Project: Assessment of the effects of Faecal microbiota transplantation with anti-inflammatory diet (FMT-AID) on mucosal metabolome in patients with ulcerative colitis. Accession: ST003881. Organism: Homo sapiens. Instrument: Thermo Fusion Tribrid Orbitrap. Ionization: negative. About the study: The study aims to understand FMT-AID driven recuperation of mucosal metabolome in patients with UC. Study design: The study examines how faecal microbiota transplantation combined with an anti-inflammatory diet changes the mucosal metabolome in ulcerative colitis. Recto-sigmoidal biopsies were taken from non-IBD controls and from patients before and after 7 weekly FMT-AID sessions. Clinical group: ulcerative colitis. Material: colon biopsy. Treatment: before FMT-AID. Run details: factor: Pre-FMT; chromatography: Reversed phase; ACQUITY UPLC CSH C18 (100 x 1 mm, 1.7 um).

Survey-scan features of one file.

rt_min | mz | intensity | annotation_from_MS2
2.65 | 362.0509 | 2.7e5 |
2.71 | 112.9854 | 8.5e5 |
2.74 | 116.9284 | 1.1e6 |
2.80 | 89.0243 | 2.0e6 |
2.89 | 91.0035 | 5.1e6 |
2.89 | 112.9855 | 8.9e5 |
2.92 | 116.9284 | 1.1e6 |
2.92 | 312.0951 | 8.4e5 |
2.92 | 75.0086 | 8.4e5 |
2.92 | 302.0663 | 2.0e5 |
2.92 | 329.0853 | 1.5e5 |
2.95 | 96.9599 | 4.9e5 |
2.95 | 103.0399 | 4.4e5 | C4H7O3-
2.95 | 338.9889 | 1.9e5 | C6H13O12P2-
2.95 | 105.0192 | 1.9e5 | C3H5O4-
3.04 | 91.0035 | 5.3e6 |
3.12 | 145.9307 | 1.2e5 |
3.21 | 207.9312 | 3.2e5 |
3.24 | 112.9854 | 8.8e5 |
3.24 | 611.1450 | 3.5e5 |
3.27 | 91.0035 | 5.2e6 |
3.27 | 116.9284 | 1.1e6 |
3.36 | 89.0243 | 1.6e6 |
3.39 | 267.0737 | 6.4e6 |
3.39 | 282.0845 | 9.0e5 |
3.39 | 335.0611 | 5.5e5 |
3.39 | 330.0693 | 2.4e5 |
3.39 | 303.0503 | 1.9e5 |
3.39 | 535.1545 | 1.8e5 | C20H23N8O10-
3.39 | 397.0316 | 1.1e5 |
3.39 | 350.0720 | 1.0e5 | C11H13N5NaO7-
3.42 | 411.9961 | 1.1e5 |
3.45 | 91.0035 | 5.6e6 |
3.54 | 320.0625 | 2.4e5 | C11H14NO10-
3.54 | 292.1404 | 1.7e5 |
3.57 | 89.0243 | 2.0e6 |
3.60 | 235.9262 | 5.0e5 |
3.63 | 89.0242 | 2.0e6 |
3.69 | 347.0400 | 1.2e6 | Inosine-5'-monophosphate, C10H13N4O8P [M-H]-
3.69 | 112.9854 | 9.3e5 |
3.72 | 91.0035 | 5.4e6 |
3.77 | 302.0663 | 4.2e5 |
3.77 | 348.0432 | 1.3e5 |
3.80 | 312.0951 | 2.1e6 |
3.80 | 112.9854 | 1.0e6 |
3.80 | 329.0853 | 4.4e5 |
3.80 | 134.0471 | 1.6e5 |
3.80 | 429.1265 | 1.1e5 | C16H21N4O10-
3.92 | 267.0821 | 9.7e4 |
3.95 | 267.0737 | 1.5e7 |
3.95 | 282.0845 | 2.3e6 |
3.95 | 535.1544 | 1.1e6 | C20H23N8O10-
3.95 | 335.0611 | 9.6e5 |
3.95 | 330.0693 | 5.8e5 |
3.95 | 303.0503 | 3.6e5 |
3.95 | 550.1653 | 3.2e5 |
3.95 | 557.1364 | 2.2e5 | C20H22N8NaO10-
3.95 | 328.0900 | 2.0e5 | C11H14N5O7-
3.95 | 268.0710 | 1.9e5 |
3.95 | 411.9961 | 1.8e5 |
3.95 | 397.0315 | 1.7e5 |
3.98 | 91.0035 | 5.0e6 |
3.98 | 131.0348 | 3.2e5 |
3.98 | 350.0719 | 2.0e5 |
3.98 | 403.0485 | 1.1e5 |
4.04 | 116.9284 | 1.1e6 |
4.13 | 429.1265 | 2.1e5 | C16H21N4O10-
4.16 | 91.0035 | 5.4e6 |
4.22 | 91.0035 | 5.7e6 |
4.22 | 112.9855 | 1.1e6 |
4.22 | 548.1039 | 2.3e5 |
4.22 | 285.9087 | 1.1e5 |
4.28 | 116.9284 | 1.1e6 |
4.28 | 365.1356 | 2.1e5 |
4.31 | 117.0555 | 3.1e5 |
4.34 | 277.0865 | 1.3e5 | gamma-Glutamylmethionine, C10H18N2O5S [M-H]-
4.34 | 312.0727 | 1.1e5 |
4.37 | 283.0686 | 2.2e5 |
4.37 | 308.9943 | 1.5e5 |
4.40 | 164.0716 | 3.7e5 |
4.40 | 232.0592 | 2.6e5 | C9H11NO2 [M-H+HCOONa]-
4.40 | 294.0298 | 2.0e5 |
4.40 | 474.0733 | 1.4e5 |
4.43 | 116.9284 | 1.1e6 |
4.46 | 587.1260 | 3.0e5 |
4.46 | 571.1310 | 2.9e5 |
4.52 | 89.0243 | 1.8e6 |
4.52 | 405.0359 | 1.7e5 |
4.52 | 422.0261 | 1.7e5 |
4.55 | 112.9855 | 1.1e6 |
4.58 | 91.0035 | 5.7e6 |
4.58 | 287.0887 | 1.3e5 |
4.64 | 326.1247 | 5.1e5 |
4.64 | 164.0352 | 1.1e5 |
4.72 | 281.0781 | 5.8e5 | C12H13N2O6-
4.72 | 158.0822 | 2.7e5 |
4.75 | 91.0035 | 5.6e6 |
4.75 | 116.9284 | 1.1e6 |
4.81 | 572.1151 | 1.7e5 | C19H23N7O12P-
4.93 | 218.1034 | 3.8e5 | pantothenic acid, C9H17NO5 [M-H]-
4.96 | 91.0035 | 5.6e6 |
4.99 | 89.0243 | 1.7e6 |
4.99 | 431.1197 | 1.1e5 |
5.02 | 116.9284 | 1.2e6 |
5.05 | 112.9855 | 1.2e6 |
5.11 | 91.0035 | 5.8e6 |
5.14 | 415.2313 | 1.9e5 | C17H31N6O6-
5.23 | 112.9855 | 1.2e6 |
5.23 | 239.9031 | 1.1e5 |
5.26 | 89.0243 | 1.7e6 |
5.29 | 91.0035 | 5.7e6 |
5.29 | 382.1006 | 8.1e5 | S-N6-succinyladenosine, C14H17N5O8 [M-H]-
5.29 | 117.0555 | 4.4e5 |
5.35 | 112.9855 | 1.1e6 |
5.35 | 145.0505 | 7.0e5 |
5.41 | 116.9284 | 1.1e6 |
5.41 | 271.0702 | 4.5e5 | C12H12N2NaO4-
5.41 | 203.0826 | 4.4e5 | C11H11N2O2-
5.41 | 339.0576 | 1.2e5 |
5.41 | 333.0407 | 1.2e5 |
5.44 | 89.0243 | 1.7e6 |
5.49 | 186.0560 | 2.6e5 | C11H8NO2-
5.49 | 245.1296 | 2.0e5 |
5.49 | 291.1352 | 1.2e5 | C15H19N2O4-
5.52 | 240.9942 | 1.5e5 |
5.52 | 227.1402 | 1.0e5 |
5.52 | 227.1038 | 9.9e4 | C10H15N2O4-
5.55 | 112.9855 | 1.3e6 |
5.58 | 181.0506 | 2.3e5 |
5.58 | 342.0879 | 1.4e5 |
5.64 | 89.0243 | 1.7e6 |
5.64 | 190.0543 | 9.8e5 |
5.70 | 116.9284 | 1.1e6 |
5.82 | 89.0243 | 1.6e6 |
5.88 | 89.0243 | 1.7e6 |
5.91 | 112.9855 | 1.2e6 |
5.91 | 635.4128 | 2.4e5 |
5.91 | 416.2154 | 9.8e4 | C17H30N5O7-
5.94 | 116.9284 | 1.1e6 |
5.94 | 410.1571 | 1.8e5 | C18H24N3O8-
5.97 | 137.0243 | 4.3e5 | C7H5O3-
6.00 | 91.0035 | 5.8e6 |
6.00 | 259.1301 | 3.2e5 | gamma-Glutamylleucine, C11H20N2O5 [M-H]-
6.00 | 138.0559 | 1.8e5 |
6.06 | 89.0243 | 1.6e6 |
6.09 | 112.9855 | 1.3e6 |
6.18 | 180.9732 | 1.3e5 |
6.24 | 116.9284 | 1.1e6 |
6.24 | 242.9436 | 2.7e5 |
6.24 | 146.9658 | 2.7e5 |
6.24 | 392.1200 | 1.6e5 | C15H22NO11-
6.26 | 174.9560 | 1.2e6 |
6.26 | 129.9756 | 1.1e5 |
6.29 | 91.0035 | 5.5e6 |
6.29 | 89.0243 | 1.5e6 |
6.29 | 116.9284 | 1.0e6 |
6.32 | 293.1145 | 1.2e5 |
6.35 | 169.9917 | 1.5e5 | C6H4NO3S-
6.38 | 89.0243 | 1.6e6 |
6.38 | 112.9855 | 1.3e6 |
6.38 | 180.0302 | 1.6e5 | C8H6NO4-
6.44 | 91.0035 | 5.6e6 |
6.53 | 121.0293 | 4.6e5 |
6.62 | 130.9440 | 4.3e5 |
6.68 | 91.0035 | 5.7e6 |
6.71 | 116.9284 | 9.9e5 |
6.77 | 159.0662 | 5.7e5 |
6.77 | 195.0492 | 2.1e5 |
6.77 | 279.0236 | 1.3e5 |
6.80 | 262.0334 | 1.5e5 |
6.86 | 743.4065 | 1.3e5 |
6.89 | 194.0459 | 2.2e6 | C9H9NO4 [M-H]-
6.89 | 89.0243 | 1.5e6 |
6.89 | 259.1301 | 2.0e5 |
6.89 | 434.1306 | 1.1e5 | C17H24NO12-
6.95 | 89.0243 | 1.4e6 |
6.97 | 91.0035 | 5.6e6 |
7.06 | 91.0035 | 5.4e6 |
7.06 | 112.9855 | 1.2e6 |
7.09 | 615.3475 | 3.1e5 | C26H47N8O9-
7.12 | 343.0720 | 1.2e6 |
7.12 | 241.1195 | 5.0e5 | C11H17N2O4-
7.12 | 360.0621 | 3.1e5 |
7.12 | 333.0432 | 2.6e5 |
7.12 | 330.2036 | 1.6e5 | C15H28N3O5-
7.12 | 165.0239 | 1.0e5 |
7.15 | 91.0035 | 5.7e6 |
7.15 | 165.0192 | 3.4e5 |
7.24 | 221.9469 | 2.1e5 |
7.30 | 131.0712 | 6.9e5 |
7.30 | 495.2099 | 1.9e5 |
7.33 | 91.0035 | 5.7e6 |
7.36 | 116.9284 | 1.0e6 |
7.42 | 391.1989 | 1.1e5 | C19H27N4O5-
7.51 | 89.0243 | 1.4e6 |
7.51 | 186.1135 | 1.2e5 |
7.57 | 329.1244 | 3.9e5 | C15H21O8-
7.60 | 89.0243 | 1.3e6 |
7.60 | 116.9284 | 9.7e5 |
7.60 | 165.0556 | 2.3e5 | C9H9O3-
7.60 | 224.0565 | 1.7e5 |
7.66 | 91.0035 | 5.6e6 |
7.69 | 674.3733 | 5.0e5 | C29H52N7O11-
7.74 | 91.0035 | 5.4e6 |
7.74 | 183.0662 | 1.0e6 | C9H11O4-
7.77 | 247.0824 | 1.1e5 | C10H15O7-
7.80 | 91.0035 | 5.4e6 |
7.80 | 173.0819 | 1.8e6 | Suberic acid, C8H14O4 [M-H]-
7.80 | 195.0639 | 1.6e5 |
7.80 | 364.1880 | 1.5e5 |
7.83 | 202.1085 | 2.3e5 |
7.83 | 449.2043 | 2.0e5 | C21H29N4O7-
7.89 | 116.9284 | 1.0e6 |
7.89 | 443.2876 | 3.3e5 | C21H39N4O6-
7.92 | 129.0556 | 3.4e5 |
8.01 | 91.0035 | 5.5e6 |
8.01 | 171.0662 | 9.6e5 | C8H11O4-
8.07 | 91.0035 | 5.3e6 |
8.10 | 151.0399 | 1.2e5 |
8.16 | 343.1400 | 7.0e6 | C16H23O8-
8.16 | 333.1112 | 6.3e5 |
8.16 | 360.1301 | 1.5e5 |
8.19 | 173.0819 | 2.5e5 | C8H13O4-
8.22 | 297.1345 | 9.0e5 | C15H21O6-
8.25 | 89.0243 | 1.2e6 |
8.25 | 130.9441 | 7.4e5 |
8.25 | 115.9206 | 6.4e5 |
8.25 | 569.3671 | 2.5e5 | C27H49N6O7-
8.31 | 91.0035 | 5.5e6 |
8.31 | 116.9284 | 1.0e6 |
8.31 | 193.0506 | 1.2e5 |
8.37 | 91.0035 | 5.2e6 |
8.40 | 187.0976 | 2.7e6 | Azelaic acid, C9H16O4 [M-H]-
8.40 | 209.0795 | 2.2e5 |
8.40 | 222.0772 | 1.2e5 |
8.46 | 359.1250 | 3.5e5 | C18H19N2O6-
8.46 | 145.0869 | 3.4e5 |
8.46 | 851.4089 | 1.1e5 |
8.48 | 137.0243 | 2.1e5 | C7H5O3-
8.51 | 193.9917 | 6.8e5 | C8H4NO3S-
8.57 | 317.1508 | 1.0e5 |
8.60 | 112.9855 | 1.3e6 |
8.60 | 89.0242 | 1.0e6 |
8.60 | 232.0594 | 1.4e5 |
8.63 | 174.9560 | 9.7e5 |
8.66 | 190.9284 | 1.0e5 |
8.69 | 447.1297 | 1.2e5 |
8.69 | 195.0663 | 1.2e5 |
8.72 | 100.9334 | 8.4e5 |
8.72 | 178.0509 | 2.0e5 | C9H8NO3-
8.72 | 159.1026 | 1.4e5 |
8.72 | 694.1737 | 1.1e5 |
8.75 | 193.9917 | 7.9e5 | C8H4NO3S-
8.78 | 130.9441 | 9.2e5 |
8.81 | 91.0035 | 5.1e6 |
8.81 | 89.0243 | 9.7e5 |
8.81 | 201.1132 | 7.5e5 | Sebacic acid, C10H18O4 [M-H]-
8.84 | 100.9334 | 8.3e5 |
8.90 | 112.9855 | 1.3e6 |
8.90 | 294.9860 | 1.0e5 |
8.93 | 313.1146 | 1.2e6 |
8.93 | 267.1091 | 5.6e5 |
8.93 | 303.0858 | 2.5e5 |
8.93 | 305.0828 | 9.7e4 |
8.96 | 228.1606 | 1.2e5 | C12H22NO3-
8.99 | 159.1026 | 1.8e5 |
8.99 | 662.1475 | 1.5e5 |
9.02 | 89.0242 | 9.0e5 | C3H5O3-
9.02 | 299.0311 | 4.2e5 | C14H7N2O6-
9.02 | 254.0130 | 1.7e5 | C10H8NO5S-
9.08 | 91.0035 | 4.9e6 |
9.08 | 418.2349 | 2.4e5 |
9.08 | 372.2294 | 1.4e5 |
9.08 | 310.9312 | 1.2e5 |
9.11 | 116.9284 | 9.9e5 |
9.11 | 179.0713 | 2.5e5 | Propylparaben, C10H12O3 [M-H]-
9.11 | 385.2233 | 2.5e5 |
9.11 | 251.0926 | 1.8e5 | C13H15O5-
9.14 | 130.9441 | 1.0e6 |
9.14 | 215.1289 | 2.4e5 |
9.14 | 325.1659 | 1.2e5 |
9.17 | 230.9970 | 3.4e5 | C8H7O6S-
9.17 | 221.0820 | 3.2e5 |
9.17 | 248.9606 | 1.5e5 |
9.17 | 192.9288 | 1.0e5 |
9.20 | 429.2131 | 2.3e5 | C21H33O9-
9.20 | 221.9867 | 1.8e5 | C9H4NO4S-
9.26 | 242.1763 | 1.2e6 | C13H24NO3-
9.26 | 313.1195 | 4.7e5 | C17H17N2O4-
9.26 | 251.1290 | 3.3e5 | C14H19O4-
9.29 | 193.0870 | 7.9e5 |
9.29 | 463.1611 | 3.9e5 | C23H27O10-
9.29 | 369.2283 | 3.1e5 | TXB2, C20H34O6 [M-H]-
9.29 | 249.1134 | 2.2e5 |
9.29 | 349.2022 | 1.8e5 |
9.32 | 253.1447 | 4.5e5 |
9.32 | 251.0926 | 1.5e5 |
9.32 | 207.1027 | 1.3e5 |
9.34 | 660.1681 | 4.2e6 |
9.34 | 658.1728 | 2.8e5 |
9.34 | 632.1732 | 2.4e5 |
9.34 | 73.3519 | 1.3e5 |
9.34 | 682.1500 | 1.2e5 |
9.37 | 646.1887 | 9.7e5 |
9.37 | 351.2178 | 8.2e5 | C20H31O5-
9.37 | 329.2335 | 1.9e5 |
9.37 | 173.1182 | 1.6e5 | C9H17O3-
9.37 | 728.1558 | 1.1e5 |
9.37 | 537.3258 | 1.0e5 |
9.37 | 650.1395 | 9.8e4 |
9.40 | 91.0035 | 4.8e6 |
9.40 | 130.9440 | 1.5e6 |
9.40 | 309.1707 | 2.7e5 | C17H25O5-
9.40 | 429.2130 | 2.6e5 | C21H33O9-
9.40 | 265.1481 | 2.1e5 | C12H25O4S-
9.40 | 446.2033 | 1.9e5 |
9.40 | 419.1846 | 1.7e5 |
9.40 | 299.0311 | 1.4e5 |
9.40 | 269.1396 | 1.0e5 | C14H21O5-
9.43 | 116.9283 | 1.3e6 |
9.43 | 353.2334 | 1.8e5 | C20H33O5-
9.43 | 229.1446 | 1.2e5 |
9.43 | 241.0871 | 1.1e5 |
9.46 | 367.2128 | 8.5e5 | C20H31O6-
9.46 | 420.2326 | 1.5e5 |
9.46 | 420.2674 | 1.5e5 |
9.49 | 420.2505 | 3.0e7 | C22H34N3O5-
9.49 | 374.2450 | 4.2e6 | C21H32N3O3-
9.52 | 297.1196 | 2.4e6 |
9.52 | 251.1141 | 6.0e5 |
9.52 | 298.1192 | 1.9e5 |
9.52 | 287.0910 | 1.5e5 |
9.55 | 459.2024 | 3.7e5 |
9.58 | 293.1761 | 7.3e6 |
9.58 | 309.1708 | 1.7e6 | C17H25O5-
9.58 | 239.1290 | 5.3e5 | C13H19O4-
9.58 | 361.1634 | 3.8e5 |
9.58 | 309.1564 | 3.4e5 |
9.58 | 236.1055 | 3.0e5 |
9.58 | 668.4284 | 2.9e5 |
9.58 | 221.1547 | 1.9e5 |
9.58 | 329.1526 | 1.2e5 |
9.61 | 355.1615 | 3.5e5 |
9.61 | 447.1660 | 2.8e5 |
9.61 | 345.1328 | 9.9e4 |
9.64 | 320.2232 | 2.3e5 |
9.67 | 568.3619 | 1.5e6 |
9.67 | 506.1963 | 5.6e5 |
9.67 | 333.2073 | 4.6e5 |
9.67 | 243.1603 | 3.2e5 |
9.67 | 215.1289 | 2.7e5 | C11H19O4-
9.67 | 481.2998 | 1.0e5 |
9.70 | 395.2441 | 4.2e6 | C22H35O6-
9.70 | 431.2206 | 5.9e5 |
9.70 | 187.1339 | 4.6e5 | C10H19O3-
9.70 | 393.2285 | 3.7e5 | C22H33O6-
9.70 | 441.2494 | 3.2e5 | C23H37O8-
9.70 | 433.2177 | 1.9e5 |
9.70 | 458.2397 | 1.8e5 |
9.70 | 379.2491 | 1.5e5 |
9.70 | 346.1774 | 1.4e5 |
9.73 | 91.0035 | 3.7e6 |
9.73 | 115.9206 | 1.1e6 |
9.73 | 327.2331 | 8.5e5 | C22H31O2-
9.73 | 459.2025 | 4.9e5 |
9.73 | 450.2990 | 4.3e5 | C22H45NO6P-
9.73 | 194.0822 | 2.3e5 |
9.73 | 449.1737 | 1.4e5 |
9.73 | 263.1654 | 1.3e5 |
9.73 | 231.1603 | 1.0e5 |
9.76 | 413.1856 | 1.5e5 |
9.76 | 353.1278 | 1.2e5 |
9.79 | 435.2501 | 1.8e7 | C23H35N2O6-
9.79 | 471.2268 | 7.4e5 | C23H36ClN2O6-
9.79 | 351.2178 | 6.1e5 | C20H31O5-
9.79 | 291.1603 | 2.4e5 | C17H23O4-
9.79 | 503.2376 | 1.9e5 | C24H36N2NaO8-
9.79 | 507.2712 | 1.7e5 |
9.82 | 431.1844 | 6.1e5 |
9.85 | 433.2346 | 1.2e6 | C23H33N2O6-
9.85 | 464.3019 | 2.4e5 | C26H42NO6-
9.85 | 267.1239 | 1.4e5 |
9.88 | 390.2400 | 3.1e6 | C21H32N3O4-
9.88 | 522.1914 | 1.9e5 |
9.88 | 267.1140 | 1.6e5 |
9.88 | 426.2167 | 1.6e5 |
9.91 | 678.4855 | 1.4e5 |
9.94 | 480.3096 | 1.2e7 |
9.94 | 91.0035 | 4.1e6 |
9.94 | 548.2969 | 4.6e5 |
9.94 | 335.2229 | 1.6e5 |
9.94 | 488.3145 | 1.4e5 |
9.94 | 403.1583 | 1.2e5 |
9.97 | 303.2331 | 3.6e6 | FA 20:4, C20H32O2 [M-H]-
9.97 | 266.1035 | 1.4e6 |
9.97 | 413.1853 | 3.7e5 |
9.97 | 353.1278 | 3.1e5 |
9.97 | 401.1489 | 3.1e5 |
9.97 | 337.1329 | 3.1e5 |
9.97 | 475.1976 | 1.3e5 |
